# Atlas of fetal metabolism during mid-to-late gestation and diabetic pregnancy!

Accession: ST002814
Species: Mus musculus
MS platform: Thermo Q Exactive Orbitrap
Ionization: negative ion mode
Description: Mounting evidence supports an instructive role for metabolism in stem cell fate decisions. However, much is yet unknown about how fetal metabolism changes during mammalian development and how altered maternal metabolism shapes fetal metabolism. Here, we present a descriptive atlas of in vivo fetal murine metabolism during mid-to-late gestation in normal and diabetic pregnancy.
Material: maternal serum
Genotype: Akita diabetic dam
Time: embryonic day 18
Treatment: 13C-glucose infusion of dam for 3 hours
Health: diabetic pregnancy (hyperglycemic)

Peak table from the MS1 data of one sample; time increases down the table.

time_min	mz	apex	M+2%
7.34	117.036	3.2e5	-
7.34	216.996	3.2e5	-
7.34	624.063	3.1e5	-
7.34	279.076	2.8e5	-
7.34	166.061	2.0e5	-
7.34	749.077	2.0e5	-
7.34	315.140	1.6e5	-
7.34	320.064	1.5e5	-
7.34	179.046	1.2e5	-
7.34	141.015	1.1e5	-
7.34	259.012	9.8e4	-
7.34	97.019	7.8e4	-
7.39	95.012	5.4e5	-
7.39	145.079	4.9e5	-
7.39	364.135	4.1e5	-
7.39	116.033	3.9e5	-
7.39	222.061	3.2e5	-
7.39	228.080	3.1e5	-
7.39	100.029	3.0e5	-
7.39	368.148	2.8e5	-
7.39	309.120	2.8e5	-
7.39	89.032	1.8e5	-
7.39	89.000	1.6e5	-
7.39	187.079	1.2e5	-
7.39	134.043	1.1e5	-
7.39	435.137	9.2e4	-
7.45	145.106	5.4e5	-
7.45	309.086	5.2e5	-
7.45	125.003	4.9e5	-
7.45	164.054	3.7e5	-
7.45	122.043	3.4e5	-
7.45	334.124	3.0e5	-
7.45	90.017	3.0e5	-
7.45	145.084	2.7e5	-
7.45	89.014	2.5e5	-
7.45	310.113	2.4e5	-
7.45	83.012	2.3e5	-
7.45	370.154	1.7e5	-
7.45	438.147	1.7e5	-
7.45	521.030	1.6e5	-
7.45	73.028	1.5e5	-
7.45	99.007	1.5e5	-
7.45	89.045	1.5e5	-
7.45	299.097	1.5e5	-
7.45	179.118	1.4e5	-
7.45	86.031	1.3e5	-
7.45	147.047	1.3e5	-
7.45	96.016	1.2e5	-
7.45	272.999	1.2e5	-
7.45	96.976	1.1e5	-
7.45	179.062	1.1e5	-
7.45	436.111	1.0e5	-
7.45	269.087	9.3e4	-
7.45	92.023	8.8e4	-
7.45	355.065	7.8e4	-
7.45	92.009	7.5e4	-
7.50	123.986	5.2e5	-
7.50	146.058	4.7e5	-
7.50	202.071	4.4e5	-
7.50	355.123	3.7e5	-
7.50	553.186	3.4e5	-
7.50	89.043	3.1e5	-
7.50	480.137	2.8e5	-
7.50	191.055	2.2e5	-
7.50	167.042	1.7e5	-
7.50	72.992	1.6e5	-
7.50	89.032	1.6e5	-
7.50	125.034	1.6e5	-
7.50	286.977	1.5e5	-
7.50	179.030	1.5e5	-
7.50	382.047	1.5e5	-
7.50	498.137	1.4e5	-
7.50	378.148	1.3e5	-
7.50	173.044	1.3e5	-
7.50	115.038	1.2e5	-
7.50	182.898	1.1e5	-
7.50	225.060	1.1e5	-
7.50	277.032	9.3e4	-
7.50	546.169	9.3e4	-
7.50	125.964	9.2e4	-
7.50	97.028	8.9e4	-
7.50	316.134	6.8e4	-
7.50	113.010	6.6e4	-
7.54	124.015	5.4e5	-
7.54	195.022	4.8e5	-
7.54	123.997	4.5e5	-
7.54	242.050	3.0e5	-
7.54	335.094	3.0e5	-
7.54	547.166	2.9e5	-
7.54	294.027	2.9e5	-
7.54	376.133	2.4e5	-
7.54	114.018	2.2e5	-
7.54	492.117	2.0e5	-
7.54	418.111	2.0e5	-
7.54	314.118	2.0e5	-
7.54	188.102	1.9e5	-
7.54	124.017	1.9e5	-
7.54	112.050	1.6e5	-
7.54	145.065	1.6e5	-
7.54	391.100	1.5e5	-
7.54	195.012	1.5e5	-
7.54	147.020	1.2e5	-
7.54	146.016	1.1e5	-
7.54	550.176	1.1e5	-
7.54	122.001	1.0e5	-
7.54	277.057	9.7e4	-
7.54	552.187	9.4e4	-
7.59	194.977	4.8e5	-
7.59	293.098	4.8e5	-
7.59	262.056	3.4e5	-
7.59	145.049	3.2e5	-
7.59	218.066	3.0e5	-
7.59	365.119	2.9e5	-
7.59	253.055	2.6e5	-
7.59	272.107	2.5e5	-
7.59	371.081	2.3e5	-
7.59	175.071	1.9e5	-
7.59	161.055	1.6e5	-
7.59	159.028	1.4e5	-
7.59	299.117	1.3e5	-
7.59	559.206	1.2e5	-
7.59	377.101	1.1e5	-
7.59	259.056	1.1e5	-
7.59	99.043	8.0e4	-
7.64	217.081	5.1e5	-
7.64	399.093	4.4e5	-
7.64	466.121	3.0e5	-
7.64	343.044	2.1e5	-
7.64	312.093	2.1e5	-
7.64	196.027	1.9e5	-
7.64	239.076	1.7e5	-
7.64	444.170	1.6e5	-
7.64	264.108	1.3e5	-
7.64	275.045	1.1e5	-
7.64	111.007	7.2e4	-
7.69	291.130	5.3e5	-
7.69	341.107	3.2e5	-
7.69	144.005	3.2e5	-
7.69	168.023	2.9e5	-
7.69	192.069	2.4e5	-
7.69	171.018	2.4e5	-
7.69	170.995	2.4e5	-
7.69	299.023	1.3e5	-
7.69	283.986	1.3e5	-
7.74	514.108	5.2e5	-
7.74	419.060	4.7e5	-
7.74	578.148	4.2e5	-
7.74	130.999	3.0e5	-
7.74	344.004	2.1e5	-
7.79	291.104	4.1e5	-
7.79	583.171	3.5e5	-
7.79	462.066	3.5e5	-
7.79	80.119	3.5e5	-
7.79	164.025	3.3e5	-
7.79	163.978	3.0e5	-
7.79	225.098	2.7e5	-
7.79	291.055	2.5e5	-
7.79	545.102	2.2e5	-
7.79	525.086	2.1e5	-
7.79	845.147	1.2e5	-
7.83	616.095	5.3e5	-
7.83	329.531	4.9e5	-
7.83	337.018	4.5e5	-
7.83	291.142	4.2e5	-
7.83	291.149	4.2e5	-
7.83	169.975	3.9e5	-
7.83	123.041	3.0e5	-
7.83	459.120	2.0e5	-
7.83	311.018	2.0e5	-
7.83	244.000	1.8e5	-
7.83	125.985	1.5e5	-
7.83	73.230	1.4e5	-
7.83	493.114	1.2e5	-
7.83	291.953	1.2e5	-
7.83	540.115	9.7e4	-
7.88	816.095	5.4e5	-
7.88	496.042	5.4e5	-
7.88	155.999	4.8e5	-
7.88	168.005	4.3e5	-
7.88	72.771	4.1e5	-
7.88	725.058	4.1e5	-
7.88	329.061	3.8e5	-
7.88	163.994	3.1e5	-
7.88	91.242	2.6e5	-
7.88	313.125	2.3e5	-
7.88	284.031	2.2e5	-
7.88	653.075	1.9e5	-
7.88	156.045	1.6e5	-
7.88	145.538	1.3e5	-
7.88	90.970	1.3e5	-
7.88	183.990	1.3e5	-
7.88	272.032	1.3e5	-
7.88	665.069	1.2e5	-
7.88	167.959	1.1e5	-
7.88	156.007	9.4e4	-
7.88	157.049	7.1e4	-
7.93	328.945	4.7e5	-
7.93	312.909	4.5e5	-
7.93	146.044	4.2e5	-
7.93	156.014	4.2e5	-
7.93	163.981	4.1e5	-
7.93	808.106	3.7e5	-
7.93	321.041	3.7e5	-
7.93	647.080	3.7e5	-
7.93	291.016	3.7e5	-
7.93	155.971	3.0e5	-
7.93	273.072	2.5e5	-
7.93	71.567	1.9e5	-
7.93	71.454	1.8e5	-
7.93	247.016	1.7e5	-
7.93	313.132	1.7e5	-
7.93	291.041	1.5e5	-
7.93	187.071	1.1e5	-
7.93	86.022	9.3e4	-
7.93	114.054	8.0e4	-
7.98	635.099	5.3e5	-
7.98	605.141	4.5e5	-
7.98	248.017	3.4e5	-
7.98	78.263	3.3e5	-
7.98	268.054	1.7e5	-
7.98	110.007	1.5e5	-
7.98	228.023	1.4e5	-
7.98	800.117	1.3e5	-
7.98	256.054	1.1e5	-
7.98	292.035	1.0e5	-
7.98	170.117	9.4e4	-
8.03	504.124	5.0e5	-
8.03	313.081	1.5e5	-
8.03	600.115	1.3e5	-
8.03	470.081	1.0e5	-
8.03	244.963	7.7e4	-
8.09	155.968	4.3e5	-
8.09	488.146	4.0e5	-
8.09	160.060	3.5e5	-
8.09	495.039	3.1e5	-
8.09	176.094	2.5e5	-
8.09	312.979	2.3e5	-
8.09	166.027	2.2e5	-
8.09	313.087	1.5e5	-
8.09	212.064	1.5e5	-
8.09	943.169	1.5e5	-
8.09	156.034	8.4e4	-
8.09	240.050	8.0e4	-
8.09	78.513	5.3e4	-
8.14	242.996	3.4e5	-
8.14	335.033	3.4e5	-
8.14	341.997	3.0e5	-
8.14	182.990	1.5e5	-
8.14	222.483	1.1e5	-
8.14	156.031	1.0e5	-
8.14	382.099	9.5e4	-
8.14	112.959	8.4e4	-
8.14	369.059	8.1e4	-
8.14	149.033	6.8e4	-
8.14	180.497	6.1e4	-
8.19	166.021	4.1e5	-
8.19	941.169	2.0e5	-
8.19	253.030	1.8e5	-
8.19	182.937	1.4e5	-
8.19	252.017	1.1e5	-
8.19	239.999	7.7e4	-
8.19	256.235	7.7e4	-
8.19	649.091	7.4e4	-
8.19	177.039	7.2e4	-
8.19	803.207	7.0e4	-
8.19	239.139	6.0e4	-
8.19	281.267	5.1e4	-
8.24	175.993	5.4e5	-
8.24	176.992	3.4e5	-
8.24	607.129	2.0e5	-
8.24	177.991	2.0e5	-
8.24	667.053	9.6e4	-
8.24	115.038	8.6e4	-
8.24	802.206	8.3e4	-
8.24	669.052	7.9e4	-
8.24	174.015	4.1e4	-
8.24	655.166	4.0e4	-
8.24	135.043	3.6e4	-
8.29	224.022	2.7e5	-
8.29	255.046	1.6e5	-
8.29	483.108	1.2e5	-
8.29	116.034	7.2e4	-
8.29	142.049	6.9e4	-
8.29	861.194	6.5e4	-
8.29	347.128	5.8e4	-
8.29	485.064	5.4e4	-
8.29	191.007	4.6e4	-
8.29	343.123	4.1e4	-
8.29	302.134	3.6e4	-
8.29	103.013	3.0e4	-
8.29	129.037	3.0e4	-
8.29	308.098	3.0e4	-
8.29	281.247	3.0e4	-
8.34	505.078	1.3e5	-
8.34	229.010	1.1e5	-
8.34	463.095	1.1e5	-
8.34	547.135	9.6e4	-
8.34	662.059	8.2e4	-
8.34	648.197	6.3e4	-
8.34	218.029	6.1e4	-
8.34	80.973	6.0e4	-
8.34	501.119	5.1e4	-
8.34	305.098	4.7e4	-
8.34	182.929	4.1e4	-
8.34	144.974	3.6e4	-
8.34	94.969	3.2e4	-
8.34	190.982	3.1e4	-
8.34	285.988	2.7e4	-
8.34	203.066	2.6e4	-
8.34	89.041	2.5e4	-
8.39	190.016	4.6e5	-
8.39	173.495	4.3e5	-
8.39	173.994	2.1e5	-
8.39	313.003	1.8e5	-
8.39	294.992	1.7e5	-
8.39	260.022	1.6e5	-
8.39	115.049	1.4e5	-
8.39	191.048	1.1e5	-
8.39	381.042	9.2e4	-
8.39	191.088	8.7e4	-
8.39	365.034	8.0e4	-
8.39	152.045	7.9e4	-
8.39	277.113	7.8e4	-
8.39	415.144	6.4e4	-
8.39	661.060	6.2e4	-
8.39	129.033	5.4e4	-
8.39	293.996	4.9e4	-
8.39	217.014	4.7e4	-
8.39	129.057	4.5e4	-
8.39	208.045	4.2e4	-
8.39	386.054	3.7e4	-
8.39	437.037	2.9e4	-
8.39	405.087	2.8e4	-
8.39	450.946	2.2e4	-
8.39	140.070	2.0e4	-
8.45	111.007	5.2e5	-
8.45	85.028	2.6e5	-
8.45	99.007	1.9e5	-
8.45	197.038	1.5e5	-
8.45	337.040	1.3e5	-
8.45	363.032	1.2e5	-
8.45	194.028	1.2e5	-
8.45	355.050	1.0e5	-
8.45	122.023	8.8e4	-
8.45	83.012	8.8e4	-
8.45	407.075	8.6e4	-
8.45	426.020	7.1e4	-
8.45	382.044	6.3e4	-
8.45	215.049	6.3e4	-
8.45	312.007	5.4e4	-
8.45	425.087	5.3e4	-
8.45	533.133	5.1e4	-
8.45	400.054	4.9e4	-
8.45	209.062	4.5e4	-
8.45	455.048	4.5e4	-
8.45	391.031	3.7e4	-
8.45	182.978	3.7e4	-
8.45	387.077	3.0e4	-
8.45	161.007	2.4e4	-
8.45	314.978	2.0e4	-
8.50	166.013	2.9e5	-
8.50	120.011	1.5e5	-
8.50	427.051	1.3e5	-
8.50	182.896	1.2e5	-
8.50	553.074	1.2e5	-
8.50	409.041	1.2e5	-
8.50	210.027	1.0e5	-
8.50	428.967	8.9e4	-
8.50	190.950	8.5e4	-
8.50	191.009	8.4e4	-
8.50	146.980	8.3e4	-
8.50	191.027	7.1e4	-
8.50	404.064	6.7e4	-
8.50	191.011	6.5e4	-
8.50	147.022	6.1e4	-
8.50	129.002	6.0e4	-
8.50	389.984	5.8e4	-
8.50	551.144	5.8e4	-
8.50	422.076	5.4e4	-
8.50	587.024	4.7e4	-
8.50	368.983	4.4e4	-
8.50	128.980	3.9e4	-
8.50	184.989	3.8e4	-
8.50	129.013	3.8e4	-
8.50	389.066	3.7e4	-
8.50	151.983	3.7e4	-
8.50	371.973	3.6e4	-
8.50	191.037	3.6e4	-
8.50	143.070	3.3e4	-
8.50	247.007	3.2e4	-
8.50	408.045	3.1e4	-
8.50	195.032	2.9e4	-
8.50	184.953	2.7e4	-
8.50	94.954	2.4e4	-
8.50	90.017	2.2e4	-
8.50	369.981	2.2e4	-
8.55	165.039	3.1e5	-
8.55	390.980	1.9e5	-
8.55	171.040	1.3e5	-
8.55	150.038	1.3e5	-
